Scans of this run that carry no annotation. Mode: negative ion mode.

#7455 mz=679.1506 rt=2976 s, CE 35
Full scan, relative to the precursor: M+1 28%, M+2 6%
635.2552 (999), 646.3502 (48)

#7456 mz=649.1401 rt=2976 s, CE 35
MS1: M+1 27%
463.2792 (25), 473.4864 (57), 523.3704 (32), 546.3741 (22), 587.0328 (112), 588.2244 (999), 589.2993 (459), 604.1788 (31), 605.3053 (407), 606.2709 (814), 607.3060 (407), 612.3713 (23), 613.4540 (55), 630.3306 (117), 631.3542 (150)

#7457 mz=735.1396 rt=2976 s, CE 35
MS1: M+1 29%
606.4266 (26), 647.8056 (535), 648.4169 (999), 691.9168 (39)

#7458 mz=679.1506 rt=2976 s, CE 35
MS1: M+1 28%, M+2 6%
555.9865 (25), 599.5709 (22), 618.4746 (34), 619.3326 (81), 635.0969 (74), 636.2419 (999), 647.2402 (122), 648.3041 (54), 661.4332 (201), 662.5878 (81)

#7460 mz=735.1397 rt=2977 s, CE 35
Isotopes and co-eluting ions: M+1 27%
647.2041 (999)

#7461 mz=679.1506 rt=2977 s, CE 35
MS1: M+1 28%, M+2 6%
618.3328 (25), 635.2590 (999), 646.3438 (43)

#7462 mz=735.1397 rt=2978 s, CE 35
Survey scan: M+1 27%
588.2507 (20), 647.6992 (500), 648.3445 (999), 691.3091 (25), 692.0084 (75), 705.0859 (27)

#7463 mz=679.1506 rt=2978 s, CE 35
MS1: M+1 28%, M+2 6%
475.1422 (50), 503.3200 (99), 509.3075 (50), 577.7145 (49), 586.4093 (79), 587.3199 (87), 617.3294 (72), 618.3366 (109), 619.3589 (397), 635.4094 (235), 636.2867 (99), 638.3226 (66), 643.4239 (210), 646.5077 (156), 647.4200 (441), 649.5495 (68), 661.4478 (999), 662.4030 (79)

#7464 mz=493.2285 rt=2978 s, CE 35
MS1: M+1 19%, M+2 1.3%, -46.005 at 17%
189.2018 (21), 304.3326 (20), 349.2706 (40), 350.4147 (38), 371.0660 (37), 392.3382 (25), 414.2981 (63), 422.3857 (42), 438.2263 (75), 447.5264 (300), 448.2999 (999), 449.1505 (21), 475.2389 (48), 475.9798 (40)

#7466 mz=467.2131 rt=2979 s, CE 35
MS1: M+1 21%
156.8461 (168), 160.9151 (258), 175.0390 (482), 227.0992 (45), 291.2643 (839), 319.0558 (32), 320.3644 (69), 332.9850 (35), 335.2475 (28), 349.2445 (204), 391.6752 (31), 405.3435 (312), 407.2679 (636), 421.2504 (314), 422.4465 (59), 423.3794 (66), 448.6571 (83), 449.3735 (999)

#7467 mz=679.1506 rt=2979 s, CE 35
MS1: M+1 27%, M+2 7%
335.0995 (48), 467.4513 (61), 503.5026 (68), 509.7248 (49), 587.1576 (43), 603.3467 (70), 605.5370 (116), 617.2824 (52), 619.2963 (412), 629.2077 (53), 635.4131 (372), 636.2645 (999), 643.4984 (250), 644.3358 (46), 647.4250 (700), 648.4072 (198), 661.5207 (890), 662.4422 (149)

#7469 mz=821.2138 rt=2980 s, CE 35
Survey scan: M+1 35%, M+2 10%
777.2786 (999), 778.3145 (45)

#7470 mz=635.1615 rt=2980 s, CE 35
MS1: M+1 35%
284.0917 (191), 299.1214 (999), 341.2296 (44), 473.0967 (37), 491.2880 (27), 503.2168 (25), 575.2813 (224), 593.3407 (259), 616.4067 (20)

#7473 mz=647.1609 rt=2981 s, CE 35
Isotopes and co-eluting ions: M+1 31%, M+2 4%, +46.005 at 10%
587.2802 (859), 605.3231 (999), 629.2853 (58)

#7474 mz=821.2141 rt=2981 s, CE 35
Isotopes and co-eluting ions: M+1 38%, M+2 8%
777.2901 (999), 778.3203 (82)

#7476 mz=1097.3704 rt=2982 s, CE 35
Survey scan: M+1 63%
431.1282 (21), 563.2301 (24), 589.1953 (46), 606.1218 (52), 637.2391 (100), 759.4592 (83), 761.4470 (20), 810.8431 (29), 827.4841 (25), 917.1742 (23), 920.5159 (345), 921.6274 (999), 947.1625 (22), 975.3513 (117), 1035.7025 (26), 1037.4133 (51), 1053.2407 (60), 1078.5712 (110)

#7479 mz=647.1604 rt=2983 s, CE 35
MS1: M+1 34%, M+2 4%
587.2726 (834), 605.2081 (999), 629.2404 (62)

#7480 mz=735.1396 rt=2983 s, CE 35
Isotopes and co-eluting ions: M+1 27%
295.0667 (47), 469.2208 (44), 545.5484 (41), 561.3101 (266), 564.6926 (42), 565.5816 (103), 575.4549 (93), 595.4323 (63), 615.2298 (210), 619.4966 (47), 647.1547 (234), 648.5349 (372), 649.3536 (999), 675.1968 (68), 692.3361 (102), 693.2626 (208), 695.1647 (80), 719.4283 (301)

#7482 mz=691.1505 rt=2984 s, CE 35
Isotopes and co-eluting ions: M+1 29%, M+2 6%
322.7402 (38), 357.4129 (56), 373.0004 (37), 490.3877 (51), 559.8000 (40), 563.3380 (181), 585.7133 (37), 589.3149 (171), 590.4668 (358), 591.3437 (161), 605.4383 (48), 631.3867 (54), 641.5507 (63), 647.3666 (999), 649.7221 (74), 659.5414 (113), 663.4714 (49), 673.3777 (293)

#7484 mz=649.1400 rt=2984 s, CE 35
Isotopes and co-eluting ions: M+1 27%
455.4390 (56), 472.3633 (87), 473.3876 (999), 474.3243 (216), 541.3912 (69), 569.2608 (68), 587.2774 (132), 588.3244 (173), 589.5363 (284), 590.4102 (454), 605.3912 (86), 606.4266 (91), 607.3600 (240), 608.4389 (376), 613.4963 (71), 630.6937 (66), 631.3904 (426), 632.5128 (134)

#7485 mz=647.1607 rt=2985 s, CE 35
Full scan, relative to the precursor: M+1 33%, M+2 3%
563.3570 (26), 587.2734 (819), 605.2156 (999), 629.2531 (44)

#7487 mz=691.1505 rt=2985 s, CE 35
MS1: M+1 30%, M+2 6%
338.0604 (54), 443.4167 (64), 515.3183 (56), 527.3990 (25), 545.3427 (163), 563.2950 (259), 565.3642 (82), 571.7114 (40), 590.4210 (999), 591.4197 (45), 631.6223 (97), 636.1649 (57), 647.2273 (243), 658.5178 (142), 659.4301 (112), 660.8522 (41), 672.9821 (133), 673.6941 (34)

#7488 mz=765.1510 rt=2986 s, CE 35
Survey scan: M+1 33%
519.2353 (65), 617.3793 (32), 677.2100 (999), 679.4400 (69), 720.3113 (78), 721.3138 (86), 746.4877 (39), 747.2734 (40)

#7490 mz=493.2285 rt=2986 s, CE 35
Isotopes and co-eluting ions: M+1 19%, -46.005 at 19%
447.2340 (999)

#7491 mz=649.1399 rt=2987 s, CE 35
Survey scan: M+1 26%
301.3599 (45), 471.4038 (33), 473.3801 (999), 474.4297 (238), 504.4190 (23), 505.5258 (26), 561.6815 (25), 563.8929 (28), 587.4157 (61), 588.3130 (123), 589.3584 (114), 590.3487 (367), 606.4464 (62), 607.3065 (220), 608.2237 (520), 613.2901 (34), 631.3707 (281), 632.5259 (86)

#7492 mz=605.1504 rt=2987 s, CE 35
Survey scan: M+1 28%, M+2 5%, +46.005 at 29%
269.0644 (999), 311.1240 (64), 443.2026 (56), 455.2070 (26), 473.2287 (320), 545.3091 (302), 563.2575 (523)

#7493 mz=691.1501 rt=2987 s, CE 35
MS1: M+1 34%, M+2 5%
268.9597 (74), 291.2603 (62), 329.2534 (97), 479.3888 (77), 487.3116 (109), 506.4829 (89), 515.4503 (195), 545.3962 (327), 563.2011 (363), 565.4711 (67), 577.8082 (66), 590.3376 (332), 591.4208 (82), 631.3013 (362), 647.2431 (999), 649.5322 (98), 658.5407 (133), 673.2012 (287)

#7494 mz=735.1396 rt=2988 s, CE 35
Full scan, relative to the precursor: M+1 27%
445.3370 (42), 531.4684 (41), 561.5038 (245), 571.2875 (41), 575.4059 (46), 605.4572 (50), 613.3330 (55), 615.2885 (104), 625.4571 (47), 647.3057 (78), 648.6370 (254), 649.3467 (999), 650.3635 (61), 665.4684 (40), 677.2858 (66), 693.1620 (252), 707.8963 (51), 719.3012 (212)

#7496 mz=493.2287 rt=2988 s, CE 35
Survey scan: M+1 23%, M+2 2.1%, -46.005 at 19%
447.2564 (999), 475.0224 (28)

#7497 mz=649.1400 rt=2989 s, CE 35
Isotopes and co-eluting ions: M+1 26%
269.2151 (26), 455.2209 (59), 473.4362 (999), 474.4026 (269), 487.3265 (35), 491.3862 (38), 505.4160 (26), 587.2930 (120), 588.2269 (49), 589.3473 (239), 590.3340 (324), 605.4126 (51), 606.3525 (68), 607.3749 (90), 608.2132 (353), 613.5108 (45), 631.2943 (274), 632.6216 (86)

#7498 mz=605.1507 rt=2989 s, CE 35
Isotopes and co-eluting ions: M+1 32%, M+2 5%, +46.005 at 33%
269.0692 (999), 311.1744 (35), 443.2642 (51), 455.2518 (24), 473.3035 (318), 545.2120 (282), 563.3265 (576)

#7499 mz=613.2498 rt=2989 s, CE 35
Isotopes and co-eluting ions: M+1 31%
193.1494 (47), 216.8600 (46), 219.1825 (46), 257.2102 (169), 275.2530 (999), 276.9581 (32), 318.8762 (47), 337.1882 (390), 371.3360 (39), 419.2940 (33), 437.3691 (259), 443.2235 (530), 477.4089 (32), 495.4495 (48), 551.6124 (60), 557.3991 (279), 569.3101 (107), 595.4026 (277)

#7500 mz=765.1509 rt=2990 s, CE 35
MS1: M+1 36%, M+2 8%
519.3138 (46), 617.3057 (60), 677.2054 (999), 677.8853 (21), 678.6898 (25), 679.4680 (39), 720.3830 (85), 721.3973 (40), 746.2352 (23), 747.1707 (42)

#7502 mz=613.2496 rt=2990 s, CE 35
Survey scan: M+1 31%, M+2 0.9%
193.0558 (129), 219.2577 (51), 235.2038 (28), 257.2563 (83), 275.2021 (999), 277.0848 (49), 337.1931 (310), 343.0800 (31), 419.4355 (53), 437.3425 (170), 443.1821 (580), 445.2346 (29), 471.5139 (24), 537.4098 (22), 553.3946 (29), 557.3495 (216), 569.2546 (38), 595.2869 (151)

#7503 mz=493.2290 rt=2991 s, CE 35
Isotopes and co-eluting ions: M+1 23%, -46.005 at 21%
432.4263 (26), 446.6504 (152), 447.2931 (999), 474.3613 (108), 475.4117 (24)

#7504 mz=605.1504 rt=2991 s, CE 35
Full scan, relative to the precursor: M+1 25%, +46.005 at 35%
269.0576 (999), 311.1885 (38), 443.2523 (62), 455.1826 (20), 473.2458 (295), 545.2164 (307), 563.2971 (583)

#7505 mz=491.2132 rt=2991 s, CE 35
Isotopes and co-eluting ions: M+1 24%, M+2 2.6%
173.0131 (43), 174.9884 (47), 287.2225 (38), 373.3031 (38), 431.3858 (103), 445.2288 (999), 449.4625 (38), 473.3203 (115)

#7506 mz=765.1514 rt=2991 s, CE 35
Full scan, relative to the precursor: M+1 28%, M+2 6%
519.2404 (54), 617.3820 (93), 635.3483 (30), 677.1553 (999), 679.2835 (53), 705.3059 (22), 720.3638 (65), 721.3187 (94), 746.6463 (23)

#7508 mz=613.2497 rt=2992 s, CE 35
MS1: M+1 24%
193.0377 (75), 215.0638 (25), 219.1572 (35), 233.2260 (23), 246.2280 (28), 257.2693 (98), 275.2449 (999), 277.0962 (54), 319.1514 (25), 337.2909 (291), 437.3279 (83), 443.2344 (568), 479.1750 (23), 495.4547 (34), 551.3365 (38), 557.3755 (158), 595.0469 (105), 595.6578 (61)

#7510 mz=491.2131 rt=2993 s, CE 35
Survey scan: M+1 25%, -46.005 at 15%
157.0018 (24), 173.0569 (31), 175.0919 (61), 285.0617 (25), 286.3255 (23), 311.2100 (42), 431.2905 (84), 444.7162 (80), 445.3889 (999), 472.6538 (38), 473.3449 (107)

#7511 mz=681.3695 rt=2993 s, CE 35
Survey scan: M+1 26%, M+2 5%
337.1583 (40), 343.3082 (306), 487.4354 (34), 505.4172 (723), 545.5663 (44), 563.4952 (65), 575.3882 (74), 601.4731 (111), 619.3362 (77), 621.0545 (76), 621.6700 (155), 637.4014 (41), 645.5266 (74), 651.4541 (214), 662.8004 (216), 663.5273 (999)

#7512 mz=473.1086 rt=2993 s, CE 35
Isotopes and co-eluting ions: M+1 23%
268.0901 (421), 269.0680 (999), 270.1429 (57), 283.0750 (24), 311.1313 (77), 341.2484 (22), 413.2804 (30)

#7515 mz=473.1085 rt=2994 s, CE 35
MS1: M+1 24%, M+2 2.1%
268.0370 (360), 269.0663 (999), 270.1806 (49), 283.1953 (22), 311.0933 (77), 413.2440 (28)

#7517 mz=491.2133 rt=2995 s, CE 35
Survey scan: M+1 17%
157.0591 (36), 173.0570 (55), 174.9885 (53), 286.1869 (47), 311.3832 (21), 373.2935 (36), 431.2854 (121), 445.2439 (999), 449.3521 (32), 473.2148 (168)

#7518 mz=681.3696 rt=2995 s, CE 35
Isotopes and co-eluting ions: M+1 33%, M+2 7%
323.3396 (41), 341.8414 (26), 343.4251 (145), 487.3637 (27), 505.4050 (460), 534.1413 (24), 555.1611 (31), 601.5248 (51), 619.6277 (36), 621.5754 (130), 635.2262 (61), 636.5425 (92), 637.3338 (999), 643.2759 (27), 645.6489 (86), 651.4799 (162), 662.4464 (30), 663.4166 (752)

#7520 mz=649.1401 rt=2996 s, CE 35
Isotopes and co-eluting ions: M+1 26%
311.2823 (34), 455.4221 (52), 471.4302 (100), 472.3647 (175), 473.4957 (561), 487.3322 (82), 546.3865 (55), 568.3193 (79), 586.4585 (43), 587.5663 (185), 588.2208 (539), 589.2663 (999), 605.2785 (100), 606.1940 (828), 607.2572 (896), 613.3912 (147), 630.4390 (281), 631.2909 (416)

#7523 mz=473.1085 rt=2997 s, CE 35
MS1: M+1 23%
268.0085 (353), 269.0818 (999), 270.1889 (57), 311.0437 (69)

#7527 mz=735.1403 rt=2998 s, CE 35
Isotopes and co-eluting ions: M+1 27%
647.2997 (999), 690.7240 (114), 691.4756 (29), 717.3773 (29)

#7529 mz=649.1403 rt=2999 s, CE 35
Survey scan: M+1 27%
329.1448 (46), 365.0665 (40), 471.5574 (39), 472.4748 (304), 473.4833 (431), 487.4156 (48), 505.3918 (40), 543.5663 (44), 587.5273 (151), 588.2676 (303), 589.3710 (979), 605.6846 (123), 606.3099 (573), 607.2359 (999), 613.4263 (131), 619.4996 (36), 630.3104 (374), 631.4157 (330)

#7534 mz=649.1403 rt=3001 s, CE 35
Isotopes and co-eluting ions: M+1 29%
193.2398 (89), 472.3456 (635), 473.3397 (598), 487.4039 (513), 499.7765 (71), 505.3055 (154), 563.5148 (71), 568.2319 (138), 586.7916 (251), 588.4647 (627), 589.2941 (944), 602.3083 (75), 605.3401 (148), 606.5258 (999), 607.3198 (984), 613.2467 (88), 630.3792 (254), 631.4861 (386)

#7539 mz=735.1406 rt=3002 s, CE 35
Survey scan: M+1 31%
559.3018 (130), 605.3666 (41), 647.1725 (999), 673.1196 (24), 690.2733 (29), 690.8981 (101), 704.4586 (21), 705.3370 (36), 717.3126 (40)

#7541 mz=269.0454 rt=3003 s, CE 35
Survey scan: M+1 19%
116.8536 (82), 148.9450 (458), 150.9436 (168), 151.9545 (32), 159.1188 (86), 169.1242 (186), 173.0977 (30), 183.1867 (258), 197.0172 (274), 199.0688 (35), 201.0746 (378), 203.0802 (62), 222.9569 (50), 224.1349 (245), 225.1012 (999), 226.1632 (117), 227.1412 (291), 241.1685 (83)

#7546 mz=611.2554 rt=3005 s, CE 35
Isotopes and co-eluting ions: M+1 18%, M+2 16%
467.3148 (999), 509.3124 (591), 549.3996 (148)

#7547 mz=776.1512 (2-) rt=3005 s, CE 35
491.2125 (736), 498.4785 (384), 560.4943 (270), 595.2230 (298), 599.5501 (254), 605.0907 (511), 610.2844 (254), 614.5621 (300), 642.0113 (588), 650.0051 (325), 720.3311 (395), 730.1439 (358), 732.5240 (366), 740.5582 (249), 746.6948 (265), 757.4796 (419), 758.2278 (999), 761.5168 (445)

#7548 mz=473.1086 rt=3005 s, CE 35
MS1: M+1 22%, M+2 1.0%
268.0995 (356), 269.1016 (999), 270.0966 (145), 311.0881 (65), 413.2447 (22)

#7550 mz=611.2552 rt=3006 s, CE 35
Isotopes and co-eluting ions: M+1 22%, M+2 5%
467.4077 (999), 509.3538 (548), 549.4697 (124)

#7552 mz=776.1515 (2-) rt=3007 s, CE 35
269.1552 (664), 543.9910 (337), 558.4726 (318), 563.2513 (410), 588.0838 (839), 596.1394 (334), 599.3134 (646), 600.6127 (503), 613.3681 (831), 614.8056 (314), 641.9964 (561), 658.3622 (999), 688.7925 (612), 693.4910 (440), 713.2479 (349), 716.5795 (508), 740.2154 (314), 757.7991 (336)

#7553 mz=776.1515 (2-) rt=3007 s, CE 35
269.1210 (104), 427.2347 (194), 453.2288 (101), 471.3765 (127), 503.3289 (64), 512.8364 (69), 587.3249 (95), 605.3769 (419), 613.7547 (114), 633.3011 (999), 642.2015 (99), 656.5632 (82), 675.3404 (167), 691.2529 (84), 732.3784 (235), 733.4595 (79), 758.2209 (133), 758.9627 (72)

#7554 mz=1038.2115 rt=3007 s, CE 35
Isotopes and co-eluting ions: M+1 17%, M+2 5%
311.2859 (34), 414.1089 (34), 473.2754 (999), 474.2416 (867), 475.2654 (859), 476.2612 (174), 491.4944 (62), 492.2350 (21), 517.6726 (62), 794.3231 (26), 795.5936 (23), 860.9576 (61), 949.0247 (57), 951.5573 (30), 991.9377 (37), 993.0422 (131), 993.8135 (164), 1020.9460 (28)

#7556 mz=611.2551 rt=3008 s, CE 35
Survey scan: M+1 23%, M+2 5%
467.2712 (999), 509.2985 (543), 549.3541 (102)

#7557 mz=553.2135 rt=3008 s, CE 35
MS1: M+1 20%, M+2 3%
200.8298 (45), 329.3338 (37), 345.3525 (38), 355.1695 (37), 356.1231 (32), 375.3105 (22), 399.2915 (22), 433.0806 (27), 493.4462 (36), 509.3096 (999), 510.4413 (72), 517.0892 (26), 517.7148 (28), 535.5111 (35)

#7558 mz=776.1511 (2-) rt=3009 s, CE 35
269.2765 (708), 322.1988 (285), 353.2951 (382), 552.3068 (290), 594.2148 (397), 599.6503 (976), 600.5597 (318), 606.3784 (296), 613.2873 (526), 641.8701 (668), 654.5449 (455), 686.2550 (429), 691.5380 (588), 713.4078 (321), 714.6342 (472), 731.5853 (695), 732.5842 (999), 758.2008 (519)

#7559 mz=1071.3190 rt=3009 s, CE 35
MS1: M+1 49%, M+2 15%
418.1744 (147), 509.2966 (315), 553.1768 (463), 567.8176 (259), 635.4286 (212), 685.2148 (276), 745.3364 (237), 894.5261 (243), 895.5481 (356), 923.4816 (345), 949.6218 (731), 971.3046 (118), 1022.7986 (150), 1026.6660 (376), 1027.4819 (437), 1039.3425 (136), 1052.8306 (999), 1053.8105 (320)

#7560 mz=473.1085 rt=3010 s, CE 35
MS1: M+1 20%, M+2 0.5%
268.0921 (353), 269.0816 (999), 270.0826 (156), 311.1016 (67), 413.2022 (26)

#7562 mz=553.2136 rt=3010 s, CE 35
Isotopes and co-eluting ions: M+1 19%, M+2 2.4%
201.0465 (39), 399.2065 (31), 416.4338 (20), 465.1808 (24), 493.5424 (22), 509.2946 (999)

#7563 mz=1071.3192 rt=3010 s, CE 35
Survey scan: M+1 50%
470.4911 (153), 473.3228 (377), 473.9607 (171), 509.4232 (928), 513.3010 (191), 563.1158 (255), 605.1285 (86), 613.4485 (390), 760.8517 (286), 846.4209 (284), 886.4366 (198), 894.5911 (104), 921.4927 (356), 984.0372 (999), 985.4985 (106), 1026.9662 (150), 1035.4435 (122), 1048.9443 (685)

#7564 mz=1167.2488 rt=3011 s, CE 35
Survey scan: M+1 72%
389.0276 (130), 605.2621 (126), 648.6888 (174), 688.0530 (491), 789.6849 (367), 866.5221 (261), 897.5186 (999), 944.0818 (89), 990.8494 (294), 991.4937 (104), 1004.4426 (44), 1005.8118 (146)

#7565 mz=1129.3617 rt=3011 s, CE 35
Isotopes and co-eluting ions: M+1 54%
431.2729 (256), 513.2241 (179), 793.4134 (309), 819.3022 (424), 931.1458 (769), 933.2433 (674), 953.4724 (999), 984.4561 (532)

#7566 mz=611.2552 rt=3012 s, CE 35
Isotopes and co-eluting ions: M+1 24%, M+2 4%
467.3171 (999), 468.2983 (247), 509.3312 (497), 510.3320 (161), 549.3843 (108), 550.4706 (36)

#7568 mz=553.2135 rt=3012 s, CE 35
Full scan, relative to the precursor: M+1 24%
509.3812 (999), 535.4945 (38)

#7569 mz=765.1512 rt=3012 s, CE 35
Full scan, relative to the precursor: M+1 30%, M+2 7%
617.2361 (165), 635.2288 (37), 677.1595 (999), 720.9747 (43)

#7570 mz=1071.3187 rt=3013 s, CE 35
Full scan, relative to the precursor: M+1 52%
342.3502 (999), 509.3749 (232), 547.2057 (432), 557.7252 (366), 643.4800 (309), 750.3804 (401), 766.9903 (86), 996.0251 (258), 1009.0835 (212), 1027.6731 (531), 1053.4500 (559)

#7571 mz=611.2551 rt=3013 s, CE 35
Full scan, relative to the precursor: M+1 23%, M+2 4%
467.3099 (999), 468.3079 (275), 509.3162 (552), 510.3833 (151), 549.3451 (97), 550.3974 (44)

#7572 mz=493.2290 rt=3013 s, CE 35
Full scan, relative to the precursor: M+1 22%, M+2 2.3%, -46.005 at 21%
447.2812 (999)

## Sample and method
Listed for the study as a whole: Petroselinum crispum, blank sample
Instrument: LTQ-FT (Thermo Fisher Scientific)
Sample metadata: tissue: shoot; treatment: cultivation shelf grown, 34S labeled; organism: Petroselinum crispum; cultivar: Paramount
Title: LC-MS analysis of parsley
